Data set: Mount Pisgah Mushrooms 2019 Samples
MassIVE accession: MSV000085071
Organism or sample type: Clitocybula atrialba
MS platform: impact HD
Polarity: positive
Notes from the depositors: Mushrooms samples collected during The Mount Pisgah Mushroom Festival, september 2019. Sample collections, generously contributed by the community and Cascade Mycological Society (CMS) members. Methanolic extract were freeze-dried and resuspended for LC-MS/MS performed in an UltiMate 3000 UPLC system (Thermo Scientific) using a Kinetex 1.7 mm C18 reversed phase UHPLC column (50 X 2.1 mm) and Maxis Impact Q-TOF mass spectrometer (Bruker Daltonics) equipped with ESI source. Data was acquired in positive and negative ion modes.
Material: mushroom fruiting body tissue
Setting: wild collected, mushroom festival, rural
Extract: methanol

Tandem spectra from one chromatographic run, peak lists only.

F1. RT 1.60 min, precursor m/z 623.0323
mass|norm. int. [%]
289.9314|4
331.9427|8
351.9518|5
393.9619|17
413.9690|11
415.9653|10
455.9824|13
457.9719|5
475.9887|17
477.9864|26
540.0042|81
541.0083|8
558.0164|24
623.0317|100

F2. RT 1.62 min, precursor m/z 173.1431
mass|norm. int. [%]
86.0281|20
156.1148|100
157.1179|10

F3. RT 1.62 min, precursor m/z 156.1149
mass|norm. int. [%]
86.0282|40
93.0122|6
110.0428|7
116.0233|6
130.0414|18
132.0538|10
133.9536|6
137.0483|5
156.1151|100

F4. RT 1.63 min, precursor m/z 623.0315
mass|norm. int. [%]
289.9300|5
331.9431|9
351.9488|6
352.9335|4
393.9630|20
395.9608|5
413.9679|11
415.9650|11
455.9814|14
457.9792|6
475.9900|15
477.9847|31
540.0026|86
541.0051|7
558.0168|27
623.0316|100

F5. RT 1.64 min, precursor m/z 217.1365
mass|norm. int. [%]
71.0514|4
84.0124|100
84.9967|8
85.0151|4
88.0808|16
102.0255|9
130.0237|47
144.0560|4
171.1270|6
200.1083|72
201.1119|5

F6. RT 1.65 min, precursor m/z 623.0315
mass|norm. int. [%]
289.9318|4
331.9427|9
351.9523|5
393.9624|17
413.9698|9
415.9654|9
455.9833|17
475.9870|17
477.9852|30
540.0039|78
541.0053|9
558.0169|23
623.0313|100

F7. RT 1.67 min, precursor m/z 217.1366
mass|norm. int. [%]
71.0521|5
84.0126|100
84.9967|8
85.0160|4
88.0806|17
102.0248|6
130.0237|48
144.0561|3
171.1289|8
200.1086|78
201.1123|6

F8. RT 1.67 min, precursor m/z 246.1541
mass|norm. int. [%]
84.9966|100
86.0011|5
105.0420|3
144.0778|11
187.0763|7
246.1567|13

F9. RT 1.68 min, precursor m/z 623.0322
mass|norm. int. [%]
331.9453|9
351.9500|6
353.9464|4
373.9535|4
393.9631|18
395.9601|4
413.9707|10
415.9649|9
455.9815|13
475.9890|15
477.9856|31
478.9820|4
540.0038|75
541.0072|12
558.0135|21
623.0317|100

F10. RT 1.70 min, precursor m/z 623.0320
mass|norm. int. [%]
289.9294|6
331.9431|8
351.9500|9
373.9523|4
393.9630|17
413.9703|13
415.9652|10
455.9807|18
457.9779|6
475.9892|17
477.9844|32
478.9841|4
540.0034|84
541.0043|8
558.0139|25
559.0189|4
623.0317|100

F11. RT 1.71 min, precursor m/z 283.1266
mass|norm. int. [%]
108.0155|5
110.0345|4
124.9961|5
136.0138|7
138.0296|3
152.9960|7
164.0114|53
165.0156|4
167.0611|4
167.1327|3
178.0637|4
180.0807|4
182.0238|100
183.0289|7
205.0800|5
206.0624|20
213.1062|4
224.0751|24
227.0849|4
241.1015|10
248.0874|8
283.1253|30

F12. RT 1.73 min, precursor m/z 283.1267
mass|norm. int. [%]
81.0013|3
108.0154|3
120.0535|3
126.0294|3
136.0133|7
138.0303|6
152.9942|7
153.0418|4
164.0114|45
165.0137|3
167.0586|3
182.0234|100
183.0279|6
206.0619|19
224.0735|22
225.0762|3
241.1017|7
248.0867|8
283.1263|26

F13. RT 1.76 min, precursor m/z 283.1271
mass|norm. int. [%]
110.0419|4
124.0113|3
136.0137|8
138.0298|5
152.0113|4
152.9941|6
164.0113|45
165.0148|5
167.0587|3
178.0659|4
180.0812|4
182.0235|100
183.0263|11
206.0627|22
207.0659|3
224.0731|25
227.0851|3
241.1018|5
248.0858|5
283.1245|21

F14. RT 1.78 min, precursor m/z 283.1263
mass|norm. int. [%]
81.0033|3
110.0307|3
120.0542|3
124.9958|5
136.0140|11
138.0291|6
152.0098|7
152.9926|5
164.0115|58
167.0597|4
167.1302|3
178.0654|4
182.0238|100
183.0255|7
206.0623|39
224.0748|20
241.1018|6
248.0882|8
281.1700|3
283.1265|23

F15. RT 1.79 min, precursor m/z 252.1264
mass|norm. int. [%]
79.0211|3
84.0126|17
103.0245|5
105.0407|100
106.0443|11
122.0688|5
130.0233|3
234.0959|17

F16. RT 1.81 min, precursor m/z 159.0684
mass|norm. int. [%]
72.9038|4
77.0064|4
90.0144|7
91.0230|8
103.0247|4
105.0411|9
115.0263|50
116.0258|14
117.0299|82
118.0373|7
127.0264|3
128.0231|6
130.0390|100
131.0435|16
132.0163|3
132.0544|50
140.0228|8
142.0397|28
143.0491|16
144.0572|14
157.0568|4
159.0681|8

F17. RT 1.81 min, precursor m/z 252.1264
mass|norm. int. [%]
84.0126|17
103.0256|5
105.0407|100
106.0440|9
122.0692|6
130.0245|3
234.0953|16
235.0975|4

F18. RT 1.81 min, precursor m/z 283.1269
mass|norm. int. [%]
70.0310|4
84.0467|4
86.0638|4
105.0409|6
110.0444|9
114.0749|4
120.0518|3
124.0145|6
136.0129|11
138.0318|5
142.0976|3
152.9949|6
164.0116|51
165.0134|3
167.0621|4
182.0236|100
183.0248|8
184.0275|5
206.0625|19
207.0630|3
213.0657|4
213.1054|6
222.1532|4
224.0736|23
227.0891|3
241.1002|5
248.0888|5
283.1305|25

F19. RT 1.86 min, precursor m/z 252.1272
mass|norm. int. [%]
79.0217|3
84.0124|16
103.0247|4
105.0407|100
106.0445|8
122.0697|5
130.0229|4
234.0952|15
235.0979|3

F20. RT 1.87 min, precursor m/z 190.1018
mass|norm. int. [%]
77.0066|7
84.0496|5
103.0246|13
105.0409|100
106.0442|8
144.0540|8
190.1030|13

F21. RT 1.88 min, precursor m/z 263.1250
mass|norm. int. [%]
70.0308|8
81.0114|8
84.0152|8
84.0492|6
102.0263|7
103.0260|13
105.0065|6
105.0402|26
106.0448|7
110.0412|9
114.0739|8
116.0426|26
120.0535|100
121.0372|9
121.0570|13
125.9940|5
129.0742|8
130.0379|14
132.0178|10
132.0341|8
144.0554|11
146.0385|5
156.0586|7
157.0521|27
158.0345|14
160.0555|20
175.0633|28
209.0725|5

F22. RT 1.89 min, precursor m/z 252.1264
mass|norm. int. [%]
79.0217|3
84.0125|15
103.0249|5
105.0408|100
106.0438|10
122.0687|5
234.0950|14

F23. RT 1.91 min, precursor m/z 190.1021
mass|norm. int. [%]
77.0044|6
79.0239|22
84.0490|7
86.0267|5
86.0660|6
103.0251|21
104.0278|5
105.0154|6
105.0410|100
106.0453|9
107.0544|6
143.0462|5
144.0754|5
155.0380|6
164.9628|6
190.1023|11

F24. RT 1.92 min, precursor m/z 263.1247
mass|norm. int. [%]
70.0308|8
84.0098|5
103.0249|19
105.0402|20
110.0418|5
116.0436|28
119.0212|9
120.0529|100
121.0550|14
122.0377|5
130.0372|7
132.0198|6
136.0502|8
144.0566|7
144.9714|9
146.0345|10
147.0213|5
148.9874|7
157.0553|13
158.0420|6
159.0658|8
160.0552|20
160.9914|6
170.0410|5
175.0639|15
179.1005|6
185.0813|8
261.1471|13

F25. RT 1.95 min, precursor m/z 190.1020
mass|norm. int. [%]
79.0223|14
91.0238|3
103.0252|12
105.0409|100
106.0435|11
110.9448|3
120.0301|4
144.0581|6
144.0763|9
148.0518|5
155.0380|5
190.1016|10

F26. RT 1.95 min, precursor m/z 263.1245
mass|norm. int. [%]
70.0329|11
86.0648|5
91.0221|6
103.0238|18
105.0080|7
105.0399|14
110.0439|9
116.0428|23
118.0378|5
120.0533|100
121.0566|11
129.0730|6
130.0384|11
132.0178|9
132.0418|5
132.0580|5
139.0634|5
142.0345|4
157.0536|11
158.0374|10
160.0525|22
161.0557|7
162.9791|4
175.0660|15
185.0492|5
203.0578|9
261.1146|5
261.1462|11

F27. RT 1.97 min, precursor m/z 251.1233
mass|norm. int. [%]
84.0125|17
103.0245|3
105.0407|100
106.0443|8
122.0692|6
234.0952|13

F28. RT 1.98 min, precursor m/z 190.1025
mass|norm. int. [%]
70.0318|3
79.0213|5
93.0396|3
95.0302|4
103.0262|15
105.0152|5
105.0404|100
144.0555|4
190.1019|15

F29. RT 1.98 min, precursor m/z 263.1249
mass|norm. int. [%]
70.0312|8
72.0452|4
84.0116|4
84.9290|4
86.0631|6
91.0233|6
103.0255|19
105.0409|16
110.0441|4
114.0742|4
116.0426|37
120.0533|100
121.0574|10
130.0398|14
131.0397|4
132.0184|11
132.0528|8
133.0750|4
136.0515|7
137.0542|5
148.9874|6
157.0522|11
158.0358|13
160.0527|28
174.9713|4
175.0656|13
261.1180|4
261.1457|12

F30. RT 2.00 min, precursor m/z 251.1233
mass|norm. int. [%]
84.0125|18
103.0256|4
105.0406|100
106.0443|7
122.0696|5
234.0948|14

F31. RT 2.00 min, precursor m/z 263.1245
mass|norm. int. [%]
70.0303|16
86.0639|3
87.0659|3
98.9490|3
103.0248|21
105.0411|16
107.0533|4
112.0129|3
116.0422|27
120.0530|100
121.0559|16
122.0677|4
127.0085|4
130.0387|12
132.0201|5
132.0542|16
134.0701|3
136.0508|4
136.9081|4
142.0396|5
144.9669|6
157.0527|14
158.0360|19
159.0701|5
160.0519|18
175.0654|13
199.0528|3
261.1495|4

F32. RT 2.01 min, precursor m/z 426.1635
mass|norm. int. [%]
110.0388|6
116.0435|9
127.0059|75
144.0569|6
147.0449|6
166.0679|6
173.0684|6
186.0846|28
187.0188|8
187.0872|8
187.1142|7
211.0208|14
212.0354|8
218.0526|5
222.0693|7
229.0357|71
230.0411|15
305.0835|73
306.0860|15
309.1147|13
323.0958|48
324.0952|11
327.1282|12
343.1496|12
382.1711|100
383.1735|18
384.1744|6
406.1029|7

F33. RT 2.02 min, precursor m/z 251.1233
mass|norm. int. [%]
79.0220|4
84.0123|16
103.0248|5
105.0407|100
106.0446|10
122.0691|5
234.0952|14

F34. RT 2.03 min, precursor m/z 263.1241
mass|norm. int. [%]
70.0313|5
91.0231|4
103.0252|12
105.0405|11
106.0444|4
116.0417|21
120.0534|100
129.0747|6
130.0398|10
130.9792|4
132.0186|3
132.0550|4
136.0482|4
157.0512|10
158.0371|15
158.0628|3
160.0528|26
175.0652|9
176.0639|3
261.1123|3
261.1425|4

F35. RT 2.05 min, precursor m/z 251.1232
mass|norm. int. [%]
84.0125|17
103.0255|4
105.0407|100
106.0441|8
122.0690|4
234.0954|13

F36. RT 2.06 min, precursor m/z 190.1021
mass|norm. int. [%]
79.0219|10
84.9274|3
91.0227|4
95.0194|4
103.0246|16
105.0159|4
105.0409|100
106.0438|4
190.1022|12

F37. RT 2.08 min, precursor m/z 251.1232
mass|norm. int. [%]
84.0125|18
103.0248|5
105.0407|100
106.0443|8
122.0691|5
234.0951|14

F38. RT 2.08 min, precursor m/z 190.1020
mass|norm. int. [%]
77.0062|4
79.0215|6
103.0252|14
105.0410|100
106.0452|4
190.1024|17

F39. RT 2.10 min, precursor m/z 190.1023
mass|norm. int. [%]
77.0051|5
79.0214|12
95.0187|3
103.0249|11
105.0152|4
105.0408|100
106.0451|7
190.1017|14

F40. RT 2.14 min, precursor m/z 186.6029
mass|norm. int. [%]
72.0452|6
77.0046|9
79.0225|9
84.9282|7
95.0157|5
95.0293|5
97.0454|22
103.0242|15
105.0111|4
105.0408|100
106.0439|5
114.0740|48
128.0819|3
137.0442|8
144.0530|9
144.0791|5
144.9645|4
170.0432|5
185.0841|12

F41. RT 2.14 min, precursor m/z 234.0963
mass|norm. int. [%]
77.0054|6
79.0229|8
84.0508|5
84.9271|4
86.0285|4
103.0250|23
104.0293|4
105.0181|6
105.0406|100
106.0449|8
110.0430|7
117.0302|4
118.0375|4
120.0493|4
125.9977|4
130.0361|4
130.9762|4
134.0695|8
137.0479|8
143.0504|6
144.0565|26
145.0582|9
155.0366|4
159.0630|4
175.1107|4
191.1331|5
217.1169|4
234.0949|4

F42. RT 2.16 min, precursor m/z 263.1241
mass|norm. int. [%]
70.0309|10
103.0250|16
105.0396|4
116.0427|33
120.0534|100
121.0570|9
130.0394|13
132.0178|7
132.0544|6
136.0494|3
157.0527|8
158.0366|11
159.0676|4
160.0525|12
175.0657|9
203.0620|3

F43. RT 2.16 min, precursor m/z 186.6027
mass|norm. int. [%]
72.0480|15
77.0048|9
79.0216|15
84.0512|8
88.0825|4
97.0453|22
100.0455|5
103.0241|41
104.0265|5
105.0145|9
105.0409|100
106.0433|15
114.0744|96
115.0774|8
120.0253|4
137.0449|13
140.1184|14
142.0412|7
142.0636|6
155.0558|6
159.0578|4
185.0888|15

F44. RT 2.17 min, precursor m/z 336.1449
mass|norm. int. [%]
70.0312|9
72.0471|10
84.0121|13
84.0475|7
86.0664|5
90.0245|11
97.0446|7
105.0042|100
105.0417|9
106.0091|6
110.0414|6
112.0541|5
114.0744|89
120.0539|17
122.0341|14
126.0287|51
129.0753|10
132.0424|5
134.0346|20
143.0578|7
144.0399|32
161.0689|30
176.0493|54
185.0735|6
211.0944|5
215.0833|6
225.1414|11
247.0919|11

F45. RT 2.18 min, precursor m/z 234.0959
mass|norm. int. [%]
79.0214|8
84.0475|4
86.0301|4
86.0655|3
91.0233|3
100.0433|4
103.0260|7
105.0073|4
105.0403|100
106.0461|10
110.0435|6
117.0436|5
120.0522|4
130.0268|4
130.9726|4
132.0564|4
134.0698|8
144.0278|4
144.0547|19
146.0740|4
148.0884|5
160.0522|6
171.0246|3
175.1033|5
185.0604|3
187.1009|5
191.1335|8
234.0947|7

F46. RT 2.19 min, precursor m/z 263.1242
mass|norm. int. [%]
70.0306|9
86.0655|3
91.0233|5
93.0390|5
103.0239|13
105.0405|4
116.0424|32
117.0469|3
120.0533|100
121.0577|12
130.0386|15
132.0178|12
132.0551|8
157.0528|12
158.0368|15
160.0530|20
175.0651|11

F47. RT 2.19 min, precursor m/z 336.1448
mass|norm. int. [%]
70.0314|5
72.0468|5
84.0119|9
86.0648|4
90.0233|5
97.0458|5
105.0042|100
106.0070|6
110.0450|4
114.0265|10
114.0744|52
120.0535|13
122.0351|7
126.0284|41
129.0766|4
132.0412|4
134.0331|16
143.0563|7
144.0406|36
161.0695|25
176.0492|49
177.0516|9
185.0812|4
197.0778|3
215.0870|4
225.1436|10
234.0567|5
247.0916|5

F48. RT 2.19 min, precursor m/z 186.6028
mass|norm. int. [%]
72.0467|30
77.0058|7
79.0216|16
80.0172|6
84.0125|4
84.9273|21
91.0217|3
95.0213|5
97.0462|29
103.0243|30
105.0148|11
105.0406|100
106.0453|6
114.0742|69
115.0249|5
118.0380|8
126.0661|4
127.0040|8
136.9286|4
137.0777|3
144.0552|4
152.0240|3
157.0519|6
170.0381|5
181.0065|4
185.0883|17

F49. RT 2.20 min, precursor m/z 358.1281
mass|norm. int. [%]
70.0318|6
84.0143|6
86.0656|16
96.0544|4
102.0263|15
110.0428|9
115.0588|4
116.0438|4
125.9988|4
129.0743|9
132.0777|8
141.0750|4
144.0558|4
155.0946|4
156.0758|7
170.0937|7
183.0923|15
185.0753|5
196.1206|5
197.1072|9
201.1051|18
215.1217|11
229.0994|9
237.0683|8
244.1235|4
272.1568|5
287.0872|9
358.1272|100

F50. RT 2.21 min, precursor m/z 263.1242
mass|norm. int. [%]
70.0315|7
91.0236|4
103.0250|11
105.0408|4
116.0432|22
120.0535|100
121.0568|5
130.0390|11
132.0185|9
132.0545|6
136.0507|4
157.0519|17
158.0367|13
159.0679|4
160.0531|14
175.0644|11
203.0616|3

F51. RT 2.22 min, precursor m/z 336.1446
mass|norm. int. [%]
70.0312|4
72.0466|7
84.0125|4
84.0488|7
86.0649|5
90.0242|4
97.0450|10
105.0041|100
106.0071|4
110.0425|7
114.0270|5
114.0745|61
122.0337|8
126.0284|46
127.0318|5
129.0757|5
134.0349|16
143.0569|4
144.0408|32
148.0520|4
156.0492|3
161.0687|29
176.0486|45
177.0523|5
195.0916|3
197.0764|5
225.1413|9
234.0529|4
